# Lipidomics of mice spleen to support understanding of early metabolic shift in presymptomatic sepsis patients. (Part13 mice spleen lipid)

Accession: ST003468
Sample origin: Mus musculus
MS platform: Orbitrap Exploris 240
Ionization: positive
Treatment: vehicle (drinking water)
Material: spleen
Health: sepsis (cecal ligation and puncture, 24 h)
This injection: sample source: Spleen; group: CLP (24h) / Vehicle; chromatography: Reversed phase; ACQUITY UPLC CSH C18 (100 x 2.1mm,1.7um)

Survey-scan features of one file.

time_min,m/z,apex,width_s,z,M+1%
9.98,797.625,4.6e5,18,-,-
10.02,796.621,9.0e5,19,-,-
10.02,1080.815,3.0e5,10,-,-
10.02,782.608,3.0e5,13,1,53
10.04,568.566,3.3e5,10,1,42
10.06,1058.311,9.6e5,10,1,94
10.08,733.622,3.7e5,13,1,44
10.09,750.544,1.5e6,13,1,52
10.09,760.238,1.3e6,13,-,-
10.09,1002.247,1.1e6,11,1,96
10.09,761.239,1.0e6,11,-,-
10.09,1060.309,8.7e5,10,1,65
10.09,762.236,8.0e5,13,1,47
10.09,728.558,3.3e5,12,1,40
10.11,1031.280,7.4e5,14,1,75
10.11,1045.292,4.3e5,13,1,62
10.12,768.554,6.9e5,11,1,48
10.15,794.607,1.5e6,11,1,55
10.15,1044.293,7.4e5,12,-,-
10.15,967.210,5.0e5,9,1,80
10.16,1040.300,1.8e6,10,1,96
10.16,748.585,1.6e6,12,1,43
10.16,726.543,7.2e5,11,1,53
10.16,1011.251,5.2e5,9,-,-
10.16,818.608,3.3e5,9,1,55
10.17,824.557,6.5e5,8,-,-
10.17,1025.261,3.5e5,9,-,-
10.17,564.535,3.2e5,9,1,49
10.18,1026.283,2.4e6,10,1,91
10.18,991.186,8.0e5,9,1,64
10.18,728.604,3.2e5,9,1,53
10.18,871.558,2.9e5,11,1,31
10.19,808.583,2.9e6,10,1,56
10.19,1005.167,2.1e6,9,1,90
10.19,990.191,7.9e5,10,-,-
10.19,989.185,5.5e5,10,-,-
10.20,1042.299,1.6e6,11,1,62
10.20,834.599,3.2e5,15,1,65
10.21,825.558,2.7e5,9,1,51
10.23,1016.266,2.1e6,11,1,44
10.23,870.553,5.4e5,11,-,-
10.23,1010.253,3.1e5,9,-,-
10.23,998.247,2.7e5,3,-,-
10.24,412.777,2.8e5,10,-,-
10.25,740.518,2.8e5,11,-,-
10.28,1072.234,2.0e6,10,1,95
10.28,560.471,3.5e5,7,1,43
10.30,1086.248,6.2e5,11,1,104
10.30,537.395,3.2e5,9,1,38
10.31,862.632,7.7e5,15,1,56
10.32,1100.266,3.0e6,10,1,94
10.32,728.230,1.0e6,9,1,68
10.34,776.559,4.1e5,13,-,-
10.37,804.284,8.4e5,10,-,-
10.38,802.285,1.4e6,9,-,-
10.38,1134.200,4.0e5,7,-,-
10.39,1132.202,4.2e5,7,-,-
10.40,1109.168,3.9e5,4,-,-
10.41,1104.171,1.7e6,8,1,99
10.41,816.302,5.9e5,5,-,-
10.41,805.284,5.2e5,8,-,-
10.41,824.616,4.0e5,5,1,45
10.42,1161.234,1.2e6,7,-,-
10.42,839.173,1.1e6,12,1,80
10.42,760.238,1.1e6,16,1,69
10.42,867.248,7.2e5,8,1,38
10.42,1133.202,4.8e5,6,-,-
10.42,985.311,4.3e5,5,-,-
10.42,849.236,3.8e5,4,-,-
10.43,890.283,1.7e6,6,1,81
10.43,803.285,1.1e6,8,-,-
10.43,1163.232,8.1e5,7,1,48
10.43,956.281,5.4e5,6,-,-
10.43,777.564,3.7e5,4,-,-
10.43,881.261,2.8e5,5,-,-
10.44,877.267,3.5e6,8,1,81
10.44,982.313,1.3e6,8,1,74
10.44,861.237,9.5e5,9,-,-
10.44,745.261,4.9e5,6,1,69
10.44,891.213,3.7e5,6,-,-
10.44,894.285,3.3e5,5,-,-
10.44,239.149,2.6e5,6,-,-
10.45,927.253,1.1e6,12,-,-
10.45,1160.232,1.1e6,8,-,-
10.45,822.192,9.5e5,8,-,-
10.45,780.249,9.0e5,8,-,-
10.45,929.250,7.0e5,6,-,-
10.45,250.068,4.3e5,3,-,-
10.47,866.248,2.0e6,9,-,-
10.47,1162.231,1.3e6,7,-,-
10.47,954.280,6.0e5,10,-,-
10.47,554.176,5.2e5,5,-,-
10.48,744.261,9.7e5,9,-,-
10.48,508.582,6.5e5,6,-,-
10.48,703.215,5.3e5,101,-,-
10.49,762.237,9.6e5,10,-,-
10.49,928.250,8.1e5,19,-,-
10.50,299.062,2.8e6,11,-,-
10.50,203.086,2.4e6,10,-,-
10.50,1044.335,2.3e6,10,-,-
10.50,821.191,1.7e6,8,-,-
10.50,841.173,1.1e6,9,-,-
10.50,860.236,1.0e6,14,-,-
10.50,745.622,8.3e5,8,-,-
10.50,774.601,6.8e5,6,-,-
10.51,359.028,3.3e6,12,1,36
10.51,285.010,1.7e6,10,-,-
10.51,841.644,1.2e6,10,1,68
10.51,308.026,1.1e6,10,-,-
10.51,1001.463,9.2e5,6,-,-
10.51,249.826,8.3e5,12,-,-
10.51,357.067,8.0e5,7,-,-
10.51,445.120,8.0e5,15,-,-
10.51,792.543,7.1e5,6,-,-
10.51,227.022,6.7e5,8,-,-
10.51,250.325,5.3e5,11,-,-
10.52,963.251,3.0e6,7,1,90
10.52,1025.301,2.2e6,12,-,-
10.52,1012.304,1.5e6,11,1,93
10.52,249.576,1.1e6,10,-,-
10.52,429.089,1.0e6,8,-,-
10.52,249.818,6.8e5,10,-,-
10.52,281.051,6.8e5,8,-,-
10.53,355.070,3.0e6,12,-,-
10.53,268.978,2.2e6,10,-,-
10.53,852.508,9.4e5,10,-,-
10.53,1007.234,7.0e5,6,-,-
10.54,999.181,3.5e6,5,-,-
10.54,1059.349,3.0e6,10,1,43
10.54,1039.315,2.3e6,14,-,-
10.54,356.070,1.3e6,8,-,-
10.54,752.564,1.3e6,13,-,-
10.54,778.589,1.2e6,8,-,-
10.54,874.488,8.9e5,8,-,-
10.54,983.266,8.3e5,5,-,-
10.54,812.518,8.1e5,12,1,63
10.54,250.076,8.1e5,11,-,-
10.55,744.553,3.5e6,14,-,-
10.55,666.463,1.7e6,8,-,-
10.55,1000.112,1.6e6,11,-,-
10.55,694.497,1.5e6,4,1,52
10.55,341.018,7.8e5,5,-,-
10.55,297.082,5.3e5,45,-,-
10.56,790.535,3.4e6,12,1,60
10.56,766.581,1.5e6,9,-,-
10.56,1045.331,1.1e6,14,-,-
10.56,225.043,1.0e6,7,-,-
10.56,702.213,7.3e5,109,-,-
10.57,806.503,1.1e6,12,-,-
10.57,779.593,7.0e5,5,-,-
10.58,967.251,9.6e5,5,-,-
10.58,1102.264,6.4e5,11,-,-
10.59,1347.882,2.2e6,7,1,98
10.59,1363.857,1.1e6,8,1,86
10.59,300.062,7.1e5,13,-,-
10.59,463.130,5.6e5,9,-,-
10.60,1370.957,3.5e6,6,1,64
10.60,687.442,1.5e6,10,-,-
10.60,721.507,1.4e6,9,-,-
10.60,1384.974,1.1e6,6,1,87
10.60,683.491,1.1e6,9,-,-
10.60,610.183,3.2e5,6,-,-
10.62,745.556,1.5e6,13,-,-
10.62,818.279,3.7e5,18,-,-
10.62,848.508,3.5e5,7,-,-
10.63,772.565,2.7e5,4,-,-
10.64,735.573,4.2e5,12,-,-
10.65,816.551,3.5e5,7,-,-
10.67,820.622,1.3e6,12,-,-
10.69,610.625,4.6e5,8,-,-
10.69,684.203,3.4e5,8,-,-
10.70,1195.221,3.1e5,6,-,-
10.71,1012.263,1.2e6,10,1,101
10.71,949.199,3.5e5,9,1,85
10.71,537.535,3.4e5,11,-,-
10.72,821.626,6.3e5,14,-,-
10.73,1040.309,6.6e5,7,-,-
10.73,1043.294,3.7e5,8,1,72
10.75,540.535,7.0e5,9,1,34
10.75,951.199,3.4e5,10,-,-
10.79,744.591,6.6e5,15,1,53
10.89,823.641,1.2e6,15,-,-
10.90,862.251,1.7e6,10,1,78
10.91,855.150,4.6e5,10,1,82
10.91,876.267,4.5e5,10,-,-
10.91,817.193,4.4e5,10,-,-
10.93,822.637,2.2e6,15,-,-
10.93,877.268,4.3e5,9,-,-
10.93,1040.325,3.2e5,20,-,-
10.93,634.541,3.2e5,9,1,50
10.94,774.601,2.0e6,22,1,47
10.94,836.617,1.2e6,12,-,-
10.94,910.216,4.3e5,11,1,86
10.94,818.195,3.6e5,11,1,83
10.94,824.648,2.8e5,14,-,-
10.95,742.573,4.8e5,15,1,49
10.97,766.536,5.9e5,12,1,49
10.98,837.620,6.5e5,11,-,-
10.99,1105.172,4.7e5,17,1,102
10.99,1160.232,2.8e5,13,-,-
